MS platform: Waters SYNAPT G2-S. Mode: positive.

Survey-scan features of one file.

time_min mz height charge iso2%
2.59 154.097 6.1e2 - -
2.59 164.056 4.9e2 - -
2.61 239.138 1.3e3 - -
2.61 687.199 8.4e2 - -
2.61 129.102 6.4e2 - -
2.61 348.045 6.3e2 - -
2.61 800.243 6.1e2 - -
2.61 212.128 5.5e2 - -
2.63 833.238 1.9e3 1 49
2.63 230.138 8.7e2 - -
2.63 197.129 6.3e2 - -
2.63 179.034 5.9e2 - -
2.63 275.078 4.9e2 - -
2.64 240.158 5.5e2 - -
2.66 151.087 1.9e3 - -
2.66 140.107 8.7e2 - -
2.68 832.238 2.1e3 - -
2.68 172.097 1.2e3 - -
2.68 339.064 9.7e2 1 -
2.68 173.164 7.8e2 - -
2.68 149.107 6.6e2 - -
2.68 255.063 6.3e2 - -
2.68 161.107 5.6e2 - -
2.69 207.113 1.1e3 - -
2.69 355.044 9.0e2 - -
2.69 233.127 7.8e2 - -
2.69 163.111 6.5e2 - -
2.69 173.110 5.5e2 - -
2.69 800.231 5.2e2 - -
2.72 175.122 2.5e3 1 -
2.72 492.163 2.3e3 - -
2.72 650.206 1.7e3 1 -
2.72 186.112 1.5e3 - -
2.72 191.118 1.5e3 1 25
2.72 134.096 1.5e3 - -
2.72 808.248 1.3e3 2 -
2.72 219.112 1.3e3 - -
2.72 234.148 1.2e3 - -
2.72 729.228 1.2e3 2 -
2.72 178.089 9.0e2 - -
